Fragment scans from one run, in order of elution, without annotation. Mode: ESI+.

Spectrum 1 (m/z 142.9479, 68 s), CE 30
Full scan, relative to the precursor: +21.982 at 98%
MAJOR (above 30% of base peak): 62.9926 / 78.7504 / 124.9374 / 125.8175 / 142.9469

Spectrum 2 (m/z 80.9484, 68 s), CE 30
MAJOR (above 30% of base peak): 80.9489

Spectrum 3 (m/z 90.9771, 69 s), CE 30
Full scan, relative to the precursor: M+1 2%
MAJOR (above 30% of base peak): 54.7503 / 58.1663 / 67.2461 / 69.3941 / 88.8416

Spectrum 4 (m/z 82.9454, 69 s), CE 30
MAJOR (above 30% of base peak): 82.9455
MINOR (below 10%): 51.6653 / 58.0894 / 61.9206 / 80.6486

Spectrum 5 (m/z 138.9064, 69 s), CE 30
MAJOR (above 30% of base peak): 80.9489
MINOR (below 10%): 69.2359 / 69.5974 / 70.7339 / 83.9315 / 105.2177

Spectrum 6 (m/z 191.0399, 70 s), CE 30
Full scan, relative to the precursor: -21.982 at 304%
MAJOR (above 30% of base peak): 191.0405
MODERATE (10-30%): 173.0293
MINOR (below 10%): 62.9826 / 72.0817 / 134.0188 / 174.0133 / 174.9972

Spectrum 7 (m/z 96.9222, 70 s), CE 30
MAJOR (above 30% of base peak): 96.9221
MINOR (below 10%): 55.7908 / 61.1701 / 61.3087 / 71.4342 / 72.6462 / 83.7632 / 86.6451

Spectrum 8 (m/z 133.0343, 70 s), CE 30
MAJOR (above 30% of base peak): 51.2546 / 54.3863 / 71.3038 / 74.2193 / 79.5377 / 111.4281 / 116.8373 / 127.4106 / 131.3875

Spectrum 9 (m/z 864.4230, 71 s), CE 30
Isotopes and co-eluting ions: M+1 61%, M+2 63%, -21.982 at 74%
MAJOR (above 30% of base peak): 80.9482 / 82.9455 / 96.9222 / 112.8961 / 191.0405 / 302.8283 / 360.7866 / 476.7026 / 478.7030
MODERATE (10-30%): 98.9199 / 254.8217 / 256.8206 / 304.8279 / 362.7836 / 418.7472 / 420.7437 / 480.6955 / 536.6589

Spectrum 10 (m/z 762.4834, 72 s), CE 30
MAJOR (above 30% of base peak): 80.9482 / 82.9455 / 96.9221 / 98.9190 / 112.8960 / 191.0405 / 302.8279
MODERATE (10-30%): 114.8937 / 206.8950 / 216.9240 / 256.8208 / 258.8192 / 272.7955 / 285.9954 / 304.8276 / 318.8035 / 362.7850 / 376.7619

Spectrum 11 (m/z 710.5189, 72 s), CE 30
MAJOR (above 30% of base peak): 80.9489 / 82.9455 / 96.9221 / 112.8961 / 191.0404 / 302.8284 / 304.8272 / 360.7870
MODERATE (10-30%): 98.9199 / 114.8939 / 203.0513 / 244.8721 / 285.9950 / 318.8036 / 320.7996 / 362.7840 / 420.7460 / 478.7043

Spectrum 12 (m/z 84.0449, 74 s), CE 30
MAJOR (above 30% of base peak): 56.0506 / 84.0453
MINOR (below 10%): 55.0551 / 57.0344

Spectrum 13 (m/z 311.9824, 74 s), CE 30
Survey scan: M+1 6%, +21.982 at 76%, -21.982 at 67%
MAJOR (above 30% of base peak): 164.9297
MODERATE (10-30%): 191.0403 / 214.0052
MINOR (below 10%): 80.9487 / 192.0237

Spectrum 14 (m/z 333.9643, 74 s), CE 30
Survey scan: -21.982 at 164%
MAJOR (above 30% of base peak): 164.9297 / 214.0051
MINOR (below 10%): 142.9484 / 180.9040 / 186.9112 / 215.0092 / 315.9553 / 333.9647

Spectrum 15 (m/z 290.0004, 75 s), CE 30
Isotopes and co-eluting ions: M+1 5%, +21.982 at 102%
MAJOR (above 30% of base peak): 142.9485 / 192.0236
MODERATE (10-30%): 169.9851 / 174.0132 / 191.0406
MINOR (below 10%): 62.9827 / 124.9374 / 164.0293 / 174.9972 / 193.0273 / 229.9784

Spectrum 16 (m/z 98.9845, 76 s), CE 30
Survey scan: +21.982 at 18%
MAJOR (above 30% of base peak): 98.9844
MINOR (below 10%): 80.9745

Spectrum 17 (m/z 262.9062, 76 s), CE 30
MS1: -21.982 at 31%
MAJOR (above 30% of base peak): 132.0772 / 164.9297
MODERATE (10-30%): 82.9455 / 142.9484
MINOR (below 10%): 80.9490 / 90.0555 / 244.8974

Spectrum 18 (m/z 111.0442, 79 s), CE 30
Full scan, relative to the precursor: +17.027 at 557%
MAJOR (above 30% of base peak): 55.0551 / 70.0661 / 82.0529 / 83.0610
MODERATE (10-30%): 67.9360 / 68.0503 / 72.9916

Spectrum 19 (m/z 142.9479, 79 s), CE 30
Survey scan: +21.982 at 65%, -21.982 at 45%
MAJOR (above 30% of base peak): 84.0453 / 124.9374
MODERATE (10-30%): 98.0606

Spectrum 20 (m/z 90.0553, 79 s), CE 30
MAJOR (above 30% of base peak): 72.0817 / 90.0555
MINOR (below 10%): 70.0661 / 71.0691

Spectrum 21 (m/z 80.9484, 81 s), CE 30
MAJOR (above 30% of base peak): 80.9489
MINOR (below 10%): 53.0397 / 63.0007 / 65.9945 / 79.0549

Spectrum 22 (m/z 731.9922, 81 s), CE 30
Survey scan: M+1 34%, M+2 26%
MAJOR (above 30% of base peak): 266.8774 / 368.0105 / 492.9395 / 631.0320 / 696.0217
MODERATE (10-30%): 164.9292 / 308.8906 / 338.8988 / 358.9290 / 380.9077 / 449.9276 / 469.9636 / 470.9585 / 519.9971 / 541.9833 / 562.0035 / 674.0379
MINOR (below 10%): 653.0185

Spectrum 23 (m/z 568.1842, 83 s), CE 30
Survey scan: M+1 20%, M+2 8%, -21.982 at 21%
MAJOR (above 30% of base peak): 568.1804
MINOR (below 10%): 180.9036 / 250.0926 / 318.8564 / 347.0971 / 365.1081 / 406.1308 / 467.1335 / 550.1729

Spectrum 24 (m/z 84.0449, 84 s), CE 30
MAJOR (above 30% of base peak): 84.0453
MODERATE (10-30%): 56.0506
MINOR (below 10%): 55.0551 / 57.0345 / 67.0551 / 69.8995

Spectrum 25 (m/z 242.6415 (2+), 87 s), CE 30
MAJOR (above 30% of base peak): 88.0401 / 134.0452 / 153.6124 / 185.1282 / 240.1694 / 242.6417 / 306.2201 / 351.2381 / 369.2528
MODERATE (10-30%): 84.0818 / 116.0340 / 176.1223 / 185.6308 / 197.6458 / 233.6371 / 234.1279 / 334.2140
MINOR (below 10%): 110.0718

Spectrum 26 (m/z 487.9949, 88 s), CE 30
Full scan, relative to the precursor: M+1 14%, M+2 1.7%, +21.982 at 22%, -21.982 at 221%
MAJOR (above 30% of base peak): 222.9148
MODERATE (10-30%): 152.0375 / 336.9488
MINOR (below 10%): 112.0509 / 124.9373 / 142.9486 / 174.0395 / 179.0490 / 189.0325 / 204.9053 / 220.9577 / 233.0594 / 238.9698 / 256.9810 / 308.0894 / 318.9382 / 369.0107 / 390.9893

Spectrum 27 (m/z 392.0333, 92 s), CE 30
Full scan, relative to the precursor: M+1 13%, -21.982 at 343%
MAJOR (above 30% of base peak): 124.9374
MODERATE (10-30%): 290.0848 / 374.0225 / 392.0327
MINOR (below 10%): 142.9483 / 180.0253 / 256.9808

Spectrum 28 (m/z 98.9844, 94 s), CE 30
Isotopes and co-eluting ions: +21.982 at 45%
MAJOR (above 30% of base peak): 98.9844
MINOR (below 10%): 70.0661 / 71.0499 / 83.0136

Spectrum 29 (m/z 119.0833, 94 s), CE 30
MAJOR (above 30% of base peak): 72.0817
MINOR (below 10%): 55.0551 / 73.0851

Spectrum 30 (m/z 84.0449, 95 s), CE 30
MAJOR (above 30% of base peak): 84.0453
MODERATE (10-30%): 56.0506
MINOR (below 10%): 55.0551 / 57.0344

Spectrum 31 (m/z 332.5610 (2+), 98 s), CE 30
MAJOR (above 30% of base peak): 123.0556 / 136.0622
MODERATE (10-30%): 97.0289 / 348.0698
MINOR (below 10%): 124.0588 / 137.0668 / 203.0259 / 232.0838 / 314.0620 / 315.0449 / 428.0346

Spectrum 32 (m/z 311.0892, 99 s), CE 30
MAJOR (above 30% of base peak): 76.0222 / 78.0184 / 164.0170 / 181.0442
MODERATE (10-30%): 84.0452 / 118.0127 / 130.0493 / 146.0068 / 162.0218 / 235.0556
MINOR (below 10%): 77.0258 / 144.0275 / 163.0262 / 165.0200 / 172.0227 / 179.0494 / 182.0473 / 247.0527

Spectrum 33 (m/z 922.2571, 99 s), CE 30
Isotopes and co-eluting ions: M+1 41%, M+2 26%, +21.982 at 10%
MAJOR (above 30% of base peak): 179.0490 / 308.0888
MODERATE (10-30%): 162.0215 / 233.0589
MINOR (below 10%): 76.0223 / 130.0505 / 180.0515 / 245.0576 / 290.0806 / 291.0660 / 309.0965

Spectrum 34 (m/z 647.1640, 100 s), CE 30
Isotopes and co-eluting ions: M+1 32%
MAJOR (above 30% of base peak): 162.0216 / 179.0490 / 308.0891
MODERATE (10-30%): 76.0224 / 193.0269 / 233.0593
MINOR (below 10%): 130.0506 / 131.0449 / 180.0517 / 181.0448 / 199.0714 / 211.0376 / 245.0580 / 256.0924 / 291.0662 / 309.0928 / 322.0738 / 340.0793

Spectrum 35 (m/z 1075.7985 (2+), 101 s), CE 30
MAJOR (above 30% of base peak): 179.0489 / 308.0938
MODERATE (10-30%): 162.0215 / 233.0590 / 309.0965
MINOR (below 10%): 310.0878

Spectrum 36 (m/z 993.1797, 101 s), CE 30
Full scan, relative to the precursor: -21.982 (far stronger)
MAJOR (above 30% of base peak): 296.9521 / 450.0186
MODERATE (10-30%): 200.9323 / 250.0931 / 314.9666
MINOR (below 10%): 216.9869 / 232.0835 / 254.0638 / 330.0754 / 392.9758 / 410.9881 / 451.0258 / 546.0381 / 564.0544

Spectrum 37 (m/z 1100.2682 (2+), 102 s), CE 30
MAJOR (above 30% of base peak): 179.0493 / 308.0934 / 428.0392 / 524.0542 / 542.0740
MODERATE (10-30%): 162.0219 / 232.0833 / 233.0594 / 309.0965 / 330.0738 / 664.1169
MINOR (below 10%): 180.0508 / 245.0579 / 291.0668 / 429.0420 / 525.0556 / 543.0713 / 665.1268

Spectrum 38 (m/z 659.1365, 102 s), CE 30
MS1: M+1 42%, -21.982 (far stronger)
MAJOR (above 30% of base peak): 352.0569
MODERATE (10-30%): 223.0126 / 335.0265
MINOR (below 10%): 136.0621 / 301.0421 / 330.0750 / 334.0461 / 353.0571

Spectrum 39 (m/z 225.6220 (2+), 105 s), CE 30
MAJOR (above 30% of base peak): 56.0506 / 104.0532 / 129.1020 / 130.0872 / 147.1122
MODERATE (10-30%): 61.0116 / 72.0815 / 74.0608 / 84.0812 / 145.0970 / 160.0789 / 173.0917 / 218.1506 / 319.1979
MINOR (below 10%): 102.0551 / 148.1161 / 151.0977 / 175.0236

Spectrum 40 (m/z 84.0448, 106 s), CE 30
MAJOR (above 30% of base peak): 84.0453
MODERATE (10-30%): 56.0506
MINOR (below 10%): 55.0551 / 57.0344

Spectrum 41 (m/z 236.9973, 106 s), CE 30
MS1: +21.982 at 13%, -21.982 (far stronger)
MAJOR (above 30% of base peak): 132.9874
MODERATE (10-30%): 103.0132 / 147.0025 / 236.9992
MINOR (below 10%): 62.9827 / 131.0084 / 156.9878 / 174.9975 / 218.9870

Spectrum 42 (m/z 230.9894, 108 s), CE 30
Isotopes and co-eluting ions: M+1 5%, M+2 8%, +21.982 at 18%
MAJOR (above 30% of base peak): 57.0708 / 116.0709 / 132.0772 / 141.0007 / 158.0266 / 188.9245 / 196.0611 / 214.0914 / 216.9210
MODERATE (10-30%): 70.0661 / 88.0401 / 113.0795 / 130.0508 / 160.9976

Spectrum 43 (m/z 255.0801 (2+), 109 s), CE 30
MAJOR (above 30% of base peak): 76.0223 / 84.0453 / 156.0664 / 161.0963 / 174.0760 / 179.0488
MODERATE (10-30%): 85.0287 / 110.0609 / 128.0706 / 130.0508 / 162.0211 / 172.0510 / 177.5610 / 200.5634 / 223.5665 / 233.0579 / 237.2314 / 308.0941

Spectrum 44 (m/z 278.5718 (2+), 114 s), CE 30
MAJOR (above 30% of base peak): 84.0454 / 130.0507 / 149.0232
MODERATE (10-30%): 76.0400 / 177.0327 / 223.0759 / 231.0443 / 251.0720 / 257.0786 / 298.0535
MINOR (below 10%): 122.0276 / 179.0491 / 181.0980 / 233.0593 / 235.0221 / 238.5433 / 247.0567 / 364.0653

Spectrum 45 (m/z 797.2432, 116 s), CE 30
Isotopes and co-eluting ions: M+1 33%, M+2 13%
MAJOR (above 30% of base peak): 152.0320
MODERATE (10-30%): 281.0737
MINOR (below 10%): 69.9622 / 153.0345

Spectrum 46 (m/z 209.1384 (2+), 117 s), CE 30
MAJOR (above 30% of base peak): 86.0969 / 304.1875
MODERATE (10-30%): 60.0451 / 305.1907
MINOR (below 10%): 69.0708 / 71.9947 / 80.9483 / 84.0813 / 87.1004 / 129.0192 / 130.0859 / 147.0281 / 149.9609 / 157.0140 / 175.0235 / 189.1606 / 190.9879

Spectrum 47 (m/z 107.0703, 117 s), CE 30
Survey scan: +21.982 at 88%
MAJOR (above 30% of base peak): 60.0451 / 71.0498 / 72.9100 / 79.0549 / 80.0502

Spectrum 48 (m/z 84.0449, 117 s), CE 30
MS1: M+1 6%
MAJOR (above 30% of base peak): 56.0506 / 84.0453
MINOR (below 10%): 71.3158

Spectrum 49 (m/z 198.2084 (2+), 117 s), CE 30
MAJOR (above 30% of base peak): 58.0659 / 140.1438 / 256.2748
MODERATE (10-30%): 70.3770 / 74.0970 / 198.2084 / 257.2781 / 282.2874
MINOR (below 10%): 69.0706 / 81.0706 / 84.0812 / 85.0295 / 100.0759 / 141.1469 / 143.1546 / 145.0495 / 163.0613 / 283.2903

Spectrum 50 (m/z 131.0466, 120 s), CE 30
MAJOR (above 30% of base peak): 84.0454
MODERATE (10-30%): 85.0488

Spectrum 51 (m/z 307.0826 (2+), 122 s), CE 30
MAJOR (above 30% of base peak): 84.0453 / 130.0506 / 177.0324 / 231.0442
MODERATE (10-30%): 76.0399 / 162.0215 / 179.0489 / 235.0219 / 243.0439 / 257.0786 / 355.0714
MINOR (below 10%): 131.0452 / 140.0164 / 142.0496 / 199.0712 / 209.0052 / 211.0202 / 233.0595

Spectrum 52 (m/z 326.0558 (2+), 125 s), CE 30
MAJOR (above 30% of base peak): 84.0453 / 98.9844 / 130.0507 / 239.0258 / 257.0784 / 344.0219 / 378.0127
MODERATE (10-30%): 76.0399 / 174.9930 / 181.0607 / 211.0724 / 233.0242 / 261.5335 / 272.0287 / 294.5400 / 312.0514 / 346.0380 / 362.0310

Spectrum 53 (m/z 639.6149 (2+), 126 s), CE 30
MAJOR (above 30% of base peak): 177.0318 / 231.0442 / 355.0773
MODERATE (10-30%): 209.0053 / 211.0201 / 235.0220 / 273.9709 / 288.0666 / 289.0196 / 317.0132 / 361.0004 / 409.0831 / 484.1141 / 510.0851 / 538.1241
MINOR (below 10%): 265.0305 / 299.9846 / 595.1545

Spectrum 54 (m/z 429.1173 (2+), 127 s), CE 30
MAJOR (above 30% of base peak): 84.0452 / 130.0506 / 136.0621 / 355.0775
MODERATE (10-30%): 71.0861 / 75.0269 / 76.0399 / 85.1017 / 113.0347 / 117.0734 / 177.0320 / 231.0438 / 235.0217 / 243.0429 / 275.5679 / 302.2943 / 308.0891
MINOR (below 10%): 298.5712

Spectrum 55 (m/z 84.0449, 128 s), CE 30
MAJOR (above 30% of base peak): 84.0453
MODERATE (10-30%): 56.0506
MINOR (below 10%): 55.0551

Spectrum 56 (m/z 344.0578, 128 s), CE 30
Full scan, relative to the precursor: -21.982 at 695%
MAJOR (above 30% of base peak): 152.0320 / 170.0417 / 215.0152 / 344.0576
MODERATE (10-30%): 238.9733
MINOR (below 10%): 70.0656 / 113.0350 / 124.0375 / 169.1348 / 185.9601 / 197.0070 / 225.9666 / 226.9752 / 243.9773 / 256.9848 / 259.0011 / 284.0379 / 317.0076

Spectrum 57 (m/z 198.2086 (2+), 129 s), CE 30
MAJOR (above 30% of base peak): 58.0659 / 74.0970 / 140.1438 / 256.2749
MODERATE (10-30%): 141.1463 / 198.2079 / 257.2771 / 282.2878
MINOR (below 10%): 57.0708 / 59.0691 / 69.0706 / 71.5403 / 72.0451 / 85.0295 / 100.0759 / 143.1546 / 152.0339 / 161.6643

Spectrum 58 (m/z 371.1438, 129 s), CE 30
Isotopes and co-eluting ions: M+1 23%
MAJOR (above 30% of base peak): 136.0756 / 165.0541 / 182.0818
MODERATE (10-30%): 130.0506
MINOR (below 10%): 57.0708 / 71.0862 / 75.0270 / 85.1017 / 93.0374 / 117.0736 / 119.0494 / 123.0435 / 129.0550 / 137.0795 / 147.0448 / 166.0574 / 172.0595 / 183.0836

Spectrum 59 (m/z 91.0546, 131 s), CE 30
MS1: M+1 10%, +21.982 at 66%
MAJOR (above 30% of base peak): 91.0550
MODERATE (10-30%): 65.0394 / 72.0817
MINOR (below 10%): 60.0451 / 60.9095 / 70.0661 / 72.9384 / 73.0851

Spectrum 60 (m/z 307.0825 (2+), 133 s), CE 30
MAJOR (above 30% of base peak): 84.0453 / 130.0505 / 177.0323 / 179.0488 / 231.0438
MODERATE (10-30%): 76.0399 / 162.0214 / 233.0590 / 235.0217 / 243.0440 / 355.0773
MINOR (below 10%): 69.5423 / 131.0452 / 140.0165 / 199.0714 / 209.0046 / 211.0196 / 257.0780

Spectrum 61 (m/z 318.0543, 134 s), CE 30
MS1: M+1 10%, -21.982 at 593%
MAJOR (above 30% of base peak): 247.0194 / 318.0542
MODERATE (10-30%): 301.0277
MINOR (below 10%): 112.0375 / 154.9410 / 187.8846 / 215.0483 / 217.1181 / 229.0094 / 229.9921 / 248.0208 / 272.9844 / 284.0697

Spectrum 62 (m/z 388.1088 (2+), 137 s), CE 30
MAJOR (above 30% of base peak): 74.0068 / 84.0453 / 130.0506 / 177.0321
MODERATE (10-30%): 69.0341 / 76.0399 / 127.0386 / 208.0594 / 226.0473 / 231.0435 / 243.0438 / 245.0580 / 257.0786 / 355.0774 / 386.1009 / 434.1273
MINOR (below 10%): 235.0220 / 238.0723

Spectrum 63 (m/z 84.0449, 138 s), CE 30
MAJOR (above 30% of base peak): 84.0453
MODERATE (10-30%): 56.0506
MINOR (below 10%): 55.0551

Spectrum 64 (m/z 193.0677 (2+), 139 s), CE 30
MAJOR (above 30% of base peak): 56.0502 / 136.0623 / 170.0649
MODERATE (10-30%): 88.0222 / 146.0270 / 170.5667 / 176.0381 / 284.0833
MINOR (below 10%): 61.0116 / 89.9405 / 107.9505 / 115.0213 / 130.0508 / 134.0276 / 137.0669 / 147.0296 / 236.0785 / 285.0850

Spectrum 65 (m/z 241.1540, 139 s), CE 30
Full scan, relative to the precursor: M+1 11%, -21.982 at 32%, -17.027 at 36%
MAJOR (above 30% of base peak): 241.1539
MINOR (below 10%): 57.0708 / 60.0579 / 67.0551 / 70.8905 / 81.0706 / 84.0453 / 90.0742 / 95.0862 / 109.1024 / 121.1022

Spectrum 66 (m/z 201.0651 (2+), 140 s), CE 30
MAJOR (above 30% of base peak): 56.0506 / 136.0622
MODERATE (10-30%): 74.0244 / 192.5520 / 300.0774
MINOR (below 10%): 57.0708 / 58.0659 / 70.7119 / 102.0550 / 114.0553 / 137.0658 / 155.9742 / 164.0573 / 183.1753 / 310.0939

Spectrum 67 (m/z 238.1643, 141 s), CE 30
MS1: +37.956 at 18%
MAJOR (above 30% of base peak): 132.1015 / 176.1289 / 238.1661
MODERATE (10-30%): 59.0501 / 70.0661 / 105.0347
MINOR (below 10%): 72.9136 / 95.0853 / 123.0789 / 146.0454 / 163.0752 / 197.0254 / 202.8293 / 216.1292 / 220.0822

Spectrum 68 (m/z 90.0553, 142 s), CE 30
MAJOR (above 30% of base peak): 72.0817
MODERATE (10-30%): 71.0693
MINOR (below 10%): 58.0298 / 60.0451 / 70.0661 / 72.9378 / 73.0531

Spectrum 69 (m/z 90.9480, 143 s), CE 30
MAJOR (above 30% of base peak): 72.0816
MODERATE (10-30%): 69.9068
MINOR (below 10%): 60.0455 / 69.0706 / 70.0661 / 72.9378 / 73.0851

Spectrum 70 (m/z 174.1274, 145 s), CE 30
MAJOR (above 30% of base peak): 88.0220 / 130.0323 / 174.1266
MODERATE (10-30%): 113.9638 / 128.0168 / 129.1021 / 159.0127
MINOR (below 10%): 72.0816 / 72.9378 / 84.9604 / 90.9480 / 98.9844 / 118.0866 / 131.9750 / 132.0815 / 141.9581 / 146.0264 / 160.0139

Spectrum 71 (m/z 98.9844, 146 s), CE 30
MAJOR (above 30% of base peak): 98.9844
MINOR (below 10%): 55.0187 / 70.0656 / 71.0498 / 72.0451 / 81.0706 / 82.0296 / 83.0129 / 94.9096

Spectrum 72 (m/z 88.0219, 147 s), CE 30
MAJOR (above 30% of base peak): 70.0740
MODERATE (10-30%): 58.0618 / 69.0707
MINOR (below 10%): 56.0506 / 57.0581 / 59.0695 / 72.9987

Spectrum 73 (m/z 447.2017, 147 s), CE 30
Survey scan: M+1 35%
MAJOR (above 30% of base peak): 226.1116 / 317.1150
MODERATE (10-30%): 86.0971 / 158.0264 / 201.0688 / 215.0846 / 258.1023 / 271.1114 / 289.1227 / 299.1045 / 316.1208
MINOR (below 10%): 117.9580 / 132.1017 / 176.0359 / 185.0351 / 191.0255 / 298.1061 / 318.1187

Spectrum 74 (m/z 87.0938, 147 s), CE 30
MAJOR (above 30% of base peak): 69.0706
MODERATE (10-30%): 57.0582
MINOR (below 10%): 56.0502 / 58.0659 / 70.0739

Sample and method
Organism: Homo sapiens
Instrument: Agilent 6545 QTOF
Extract: 80% methanol
Strain: MDA-MB-231
Genotype: KDM2B knockdown (shKDM2B)
Material: breast cancer cells
Run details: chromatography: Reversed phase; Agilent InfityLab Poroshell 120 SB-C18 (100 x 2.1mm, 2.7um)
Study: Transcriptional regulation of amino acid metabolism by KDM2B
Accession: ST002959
